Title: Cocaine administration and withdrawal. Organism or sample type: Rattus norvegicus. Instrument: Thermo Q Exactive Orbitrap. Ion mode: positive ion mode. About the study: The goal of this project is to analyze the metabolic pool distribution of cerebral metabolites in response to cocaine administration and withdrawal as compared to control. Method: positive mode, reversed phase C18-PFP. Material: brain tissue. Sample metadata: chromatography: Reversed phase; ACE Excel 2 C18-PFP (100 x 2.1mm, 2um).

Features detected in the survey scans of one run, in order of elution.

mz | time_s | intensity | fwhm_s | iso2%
576.5 | 183 | 4.9e4 | 3 | -
782.2 | 183 | 4.4e4 | 6 | -
782.8 | 183 | 4.0e4 | 4 | -
703.8 | 183 | 4.0e4 | 3 | -
938.4 | 183 | 3.7e4 | 3 | -
322.2 | 183 | 3.7e4 | 2 | -
920.4 | 183 | 3.6e4 | 3 | -
797.9 | 183 | 3.5e4 | 6 | -
995.9 | 183 | 3.3e4 | 3 | -
791.3 | 183 | 3.3e4 | 4 | -
713.1 | 183 | 3.3e4 | 7 | -
702.0 | 183 | 3.2e4 | 4 | -
977.4 | 183 | 3.0e4 | 7 | -
854.7 | 183 | 1.3e5 | 3 | -
958.4 | 183 | 1.0e5 | 3 | -
778.7 | 183 | 7.3e4 | 2 | -
666.4 | 183 | 6.4e4 | 2 | -
777.8 | 183 | 5.7e4 | 5 | -
784.3 | 183 | 4.5e4 | 5 | -
984.4 | 183 | 4.5e4 | 5 | -
964.6 | 183 | 4.2e4 | 2 | -
273.2 | 183 | 4.2e4 | 4 | -
960.6 | 183 | 4.0e4 | 2 | -
332.3 | 183 | 3.9e4 | 2 | -
611.5 | 183 | 3.3e4 | 5 | -
792.1 | 183 | 3.2e4 | 2 | -
724.6 | 184 | 5.4e4 | 7 | -
965.4 | 184 | 4.8e4 | 3 | -
931.4 | 184 | 4.7e4 | 4 | -
616.2 | 184 | 4.6e4 | 3 | -
820.8 | 184 | 4.5e4 | 7 | -
612.5 | 184 | 4.5e4 | 4 | -
858.6 | 184 | 4.1e4 | 13 | -
999.7 | 184 | 3.8e4 | 4 | -
647.0 | 184 | 3.6e4 | 4 | -
644.6 | 184 | 3.3e4 | 6 | -
790.5 | 184 | 3.1e4 | 2 | -
205.1 | 184 | 4.8e4 | 21 | -
802.9 | 184 | 4.0e4 | 3 | -
481.4 | 184 | 3.6e4 | 2 | -
